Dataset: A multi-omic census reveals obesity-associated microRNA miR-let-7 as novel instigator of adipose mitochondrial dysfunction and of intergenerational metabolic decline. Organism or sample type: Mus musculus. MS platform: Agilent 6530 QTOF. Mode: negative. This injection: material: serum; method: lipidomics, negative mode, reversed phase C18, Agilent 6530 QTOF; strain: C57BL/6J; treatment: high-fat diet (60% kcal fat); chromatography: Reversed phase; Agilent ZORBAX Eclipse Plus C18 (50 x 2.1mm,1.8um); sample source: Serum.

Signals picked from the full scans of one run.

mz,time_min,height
964.626,6.22,1.3e3
667.515,6.22,1.2e3
155.031,6.22,1.2e3
769.563,6.23,3.2e3
300.012,6.23,1.6e3
864.647,6.23,1.2e3
253.036,6.24,1.8e3
953.649,6.24,1.5e3
884.628,6.24,1.4e3
796.618,6.24,1.2e3
830.628,6.25,2.6e3
1092.632,6.25,2.6e3
850.578,6.25,2.2e3
1168.616,6.25,1.3e3
880.639,6.25,1.6e3
223.186,6.25,1.2e3
878.629,6.26,3.1e3
340.127,6.26,1.7e3
284.270,6.26,1.6e3
1033.675,6.27,1.3e3
269.093,6.28,2.3e3
288.019,6.28,1.9e3
814.866,6.28,1.7e3
914.638,6.28,1.5e3
463.377,6.28,1.4e3
401.143,6.28,1.1e3
836.622,6.29,2.8e3
155.007,6.29,1.6e3
202.035,6.29,1.2e3
792.596,6.30,3.2e3
800.624,6.30,2.2e3
335.037,6.30,2.0e3
936.631,6.30,1.3e3
796.630,6.30,1.3e3
824.650,6.30,2.1e3
913.661,6.30,1.8e3
101.023,6.30,1.3e3
563.444,6.30,1.1e3
786.645,6.32,2.4e3
227.204,6.32,1.8e3
875.649,6.32,1.5e3
1191.765,6.32,1.2e3
225.011,6.33,2.0e3
421.159,6.33,1.7e3
253.035,6.34,2.1e3
247.173,6.34,1.6e3
353.206,6.34,1.4e3
808.548,6.35,2.8e3
1021.668,6.35,1.1e3
1085.720,6.36,2.6e3
481.427,6.37,2.3e3
826.560,6.37,2.1e3
269.095,6.37,1.9e3
939.666,6.37,1.7e3
910.527,6.37,1.5e3
826.632,6.38,1.8e3
155.006,6.38,1.8e3
1115.675,6.38,1.3e3
423.140,6.38,1.1e3
1020.555,6.39,3.1e3
121.034,6.39,2.0e3
819.610,6.39,1.6e3
1102.558,6.39,1.5e3
1116.661,6.39,1.1e3
359.188,6.39,1.1e3
884.649,6.39,1.1e3
400.149,6.39,3.0e3
892.596,6.39,1.6e3
819.617,6.39,1.5e3
990.554,6.39,1.2e3
1014.540,6.39,1.1e3
1078.554,6.40,1.3e3
531.447,6.40,1.3e3
990.542,6.40,1.1e3
59.080,6.41,3.3e3
810.563,6.41,2.9e3
996.555,6.41,2.6e3
886.544,6.41,1.6e3
884.638,6.41,1.4e3
900.658,6.41,1.3e3
1092.662,6.41,1.2e3
915.574,6.42,2.0e3
171.099,6.42,1.4e3
520.913,6.43,1.8e3
353.210,6.43,1.6e3
233.032,6.43,1.3e3
812.659,6.43,1.3e3
1016.555,6.43,1.3e3
792.864,6.43,1.3e3
819.632,6.43,1.3e3
656.886,6.43,1.2e3
113.074,6.44,2.5e3
860.587,6.44,2.3e3
811.567,6.44,1.8e3
1104.572,6.44,1.6e3
321.005,6.44,1.4e3
291.201,6.44,2.6e3
852.632,6.44,1.8e3
288.019,6.44,1.6e3
1118.662,6.44,1.6e3
241.220,6.44,1.6e3
203.031,6.44,1.4e3
912.542,6.44,1.3e3
546.460,6.44,1.2e3
1117.688,6.44,1.1e3
1022.572,6.45,2.9e3
600.513,6.46,2.8e3
269.092,6.46,2.1e3
678.530,6.46,1.8e3
311.171,6.46,1.2e3
864.573,6.46,1.2e3
397.234,6.46,1.1e3
545.456,6.47,2.3e3
309.180,6.47,2.0e3
1036.642,6.47,2.0e3
917.573,6.47,1.9e3
195.088,6.47,1.5e3
627.552,6.47,1.3e3
998.568,6.48,2.7e3
564.535,6.48,1.8e3
1080.574,6.48,1.4e3
888.557,6.48,1.3e3
174.003,6.49,1.2e3
916.570,6.49,3.3e3
1037.649,6.49,1.4e3
654.569,6.49,1.3e3
667.599,6.49,1.3e3
992.553,6.49,1.2e3
489.282,6.50,2.3e3
800.563,6.50,1.8e3
195.085,6.51,1.4e3
956.657,6.52,2.1e3
319.233,6.52,1.4e3
138.021,6.52,1.1e3
794.571,6.53,1.4e3
563.473,6.53,1.4e3
223.187,6.53,1.2e3
285.184,6.54,2.2e3
878.649,6.54,1.8e3
563.467,6.54,1.7e3
826.641,6.54,1.6e3
1002.639,6.54,1.2e3
1002.649,6.54,1.3e3
466.311,6.54,1.2e3
101.004,6.55,2.0e3
925.671,6.55,1.5e3
1060.644,6.55,1.5e3
862.637,6.56,2.0e3
363.252,6.56,1.3e3
1003.662,6.58,2.7e3
269.095,6.58,1.8e3
900.670,6.58,1.8e3
581.431,6.58,1.7e3
171.097,6.58,1.5e3
269.246,6.58,1.5e3
802.580,6.58,1.2e3
221.157,6.58,1.2e3
903.643,6.58,1.2e3
1249.668,6.58,1.1e3
212.105,6.58,1.1e3
821.629,6.59,2.7e3
1085.666,6.59,2.2e3
1167.669,6.59,1.9e3
1086.669,6.59,1.2e3
1173.685,6.59,2.4e3
869.645,6.60,1.9e3
948.675,6.61,3.3e3
1011.681,6.61,1.6e3
365.034,6.61,1.2e3
852.650,6.61,1.2e3
113.073,6.62,2.2e3
723.524,6.62,1.7e3
1174.688,6.62,1.3e3
875.677,6.62,1.2e3
704.558,6.62,1.2e3
382.015,6.62,1.1e3
628.535,6.63,1.8e3
217.123,6.63,1.9e3
531.442,6.63,1.2e3
719.530,6.63,1.1e3
269.250,6.64,1.4e3
836.635,6.65,3.3e3
859.667,6.65,2.0e3
930.652,6.65,1.8e3
700.536,6.65,1.5e3
475.214,6.65,1.3e3
212.102,6.65,1.1e3
804.615,6.66,3.2e3
832.646,6.66,2.2e3
1029.679,6.66,2.0e3
283.034,6.66,1.9e3
888.672,6.66,1.5e3
1111.681,6.66,1.5e3
699.523,6.67,2.9e3
890.691,6.67,2.8e3
743.536,6.67,1.6e3
1117.698,6.68,2.7e3
797.652,6.68,2.6e3
223.144,6.68,1.9e3
916.676,6.68,1.3e3
836.639,6.68,2.8e3
197.052,6.68,2.4e3
1199.702,6.68,1.5e3
931.662,6.68,1.2e3
297.087,6.68,1.2e3
447.208,6.68,1.2e3
755.582,6.68,1.2e3
628.548,6.69,1.4e3
1193.685,6.69,1.4e3
788.562,6.69,1.2e3
1112.683,6.69,1.1e3
306.030,6.70,3.0e3
868.620,6.70,2.3e3
151.002,6.70,1.8e3
704.551,6.70,1.3e3
221.006,6.70,1.3e3
602.527,6.71,1.2e3
908.658,6.73,2.8e3
968.701,6.73,2.3e3
936.675,6.73,1.4e3
321.003,6.73,1.2e3
886.696,6.73,3.2e3
916.701,6.73,1.6e3
401.140,6.73,1.5e3
134.049,6.73,1.3e3
680.564,6.73,1.2e3
417.039,6.73,1.1e3
862.655,6.74,3.3e3
155.003,6.74,1.9e3
225.015,6.74,1.5e3
870.632,6.74,1.3e3
816.594,6.74,1.1e3
300.012,6.75,1.6e3
889.676,6.75,1.5e3
171.102,6.75,1.4e3
233.031,6.75,1.4e3
202.035,6.75,1.2e3
656.583,6.75,1.2e3
449.002,6.76,1.2e3
764.563,6.76,1.1e3
447.039,6.76,1.1e3
134.049,6.77,1.4e3
423.141,6.77,1.3e3
646.555,6.78,2.6e3
353.208,6.78,1.7e3
912.666,6.78,1.5e3
113.074,6.78,2.8e3
101.007,6.78,2.2e3
421.157,6.78,2.1e3
673.576,6.78,1.3e3
382.013,6.78,1.2e3
824.661,6.79,3.4e3
666.604,6.79,1.8e3
422.135,6.80,2.5e3
430.159,6.80,1.3e3
130.947,6.80,1.2e3
812.582,6.81,2.2e3
217.126,6.81,2.1e3
179.059,6.81,2.1e3
640.585,6.81,1.6e3
138.023,6.81,1.5e3
766.572,6.81,1.4e3
160.063,6.81,1.2e3
305.165,6.82,1.2e3
477.393,6.83,1.6e3
174.005,6.83,1.6e3
171.100,6.83,1.5e3
454.121,6.83,1.5e3
233.034,6.83,1.4e3
482.152,6.83,1.3e3
676.587,6.83,3.2e3
499.173,6.83,2.4e3
309.177,6.83,2.1e3
335.037,6.83,1.8e3
614.527,6.83,1.3e3
341.114,6.84,2.6e3
340.128,6.85,1.7e3
321.008,6.86,1.3e3
623.573,6.87,1.8e3
300.015,6.87,1.5e3
421.159,6.88,2.3e3
750.578,6.88,1.5e3
956.662,6.88,1.4e3
785.012,6.88,1.2e3
695.539,6.88,2.4e3
101.003,6.88,2.4e3
223.144,6.88,1.8e3
337.236,6.88,1.5e3
423.146,6.88,1.4e3
269.245,6.88,1.4e3
636.593,6.88,1.3e3
581.401,6.88,1.1e3
696.610,6.89,2.6e3
311.172,6.89,1.3e3
475.213,6.89,1.2e3
280.984,6.89,1.1e3
181.070,6.90,1.4e3
223.184,6.90,1.1e3
283.040,6.91,1.6e3
284.270,6.91,1.2e3
282.253,6.92,1.6e3
269.249,6.92,1.2e3
956.684,6.92,1.2e3
792.860,6.92,1.2e3
656.889,6.92,1.1e3
858.661,6.93,2.5e3
233.032,6.93,1.8e3
941.688,6.95,3.3e3
906.662,6.95,1.9e3
901.655,6.95,1.4e3
856.660,6.95,1.2e3
203.034,6.95,1.1e3
664.590,6.96,1.3e3
929.684,6.96,1.3e3
841.635,6.97,2.4e3
906.670,6.97,1.8e3
940.651,6.97,1.8e3
1023.693,6.97,1.5e3
1076.838,6.97,1.3e3
873.021,6.97,1.2e3
1006.679,6.97,1.8e3
1566.298,6.97,1.8e3
862.614,6.97,1.5e3
882.662,6.98,3.2e3
910.659,6.98,3.1e3
1173.759,6.98,2.6e3
946.657,6.98,1.9e3
956.700,6.98,1.6e3
914.608,6.98,1.5e3
850.654,6.99,2.1e3
288.017,6.99,1.2e3
171.100,7.02,1.3e3
225.021,7.02,1.1e3
891.674,7.03,1.6e3
212.101,7.03,1.1e3
900.685,7.04,1.9e3
867.651,7.04,1.3e3
195.087,7.04,1.3e3
884.580,7.05,3.2e3
754.577,7.05,2.4e3
884.664,7.05,1.6e3
813.662,7.05,1.3e3
725.548,7.05,1.3e3
269.249,7.05,1.3e3
812.664,7.06,2.4e3
890.670,7.06,2.4e3
848.654,7.06,1.9e3
936.681,7.07,1.2e3
280.983,7.07,1.1e3
721.546,7.07,2.3e3
113.992,7.07,2.0e3
745.547,7.07,1.6e3
352.216,7.07,1.4e3
319.233,7.07,1.3e3
701.532,7.08,1.9e3
702.591,7.08,1.6e3
337.229,7.08,1.2e3
653.494,7.08,1.2e3
423.150,7.08,1.1e3
221.001,7.09,1.4e3
768.599,7.09,1.3e3
722.622,7.10,1.9e3
838.595,7.10,1.9e3
233.035,7.10,1.5e3
155.032,7.10,1.3e3
447.034,7.10,1.2e3
291.202,7.11,2.0e3
716.598,7.11,1.6e3
401.141,7.11,1.2e3
441.001,7.11,1.2e3
225.012,7.12,1.3e3
130.947,7.12,1.3e3
160.977,7.12,1.3e3
311.173,7.12,1.2e3
660.572,7.12,1.2e3
353.206,7.12,2.1e3
722.630,7.12,1.9e3
880.664,7.12,1.9e3
794.615,7.12,1.8e3
624.592,7.12,1.7e3
662.607,7.12,1.5e3
409.407,7.12,1.5e3
776.601,7.12,1.3e3
217.126,7.13,2.1e3
958.682,7.13,1.2e3
1050.600,7.13,1.2e3
944.604,7.14,2.5e3
309.177,7.14,2.2e3
738.588,7.14,1.6e3
1108.600,7.14,1.4e3
375.182,7.16,1.3e3
1026.598,7.16,2.1e3
638.575,7.16,2.0e3
864.618,7.16,1.5e3
690.595,7.16,1.1e3
682.604,7.17,3.2e3
340.130,7.17,1.2e3
305.163,7.17,1.2e3
101.005,7.18,2.4e3
1197.755,7.18,1.3e3
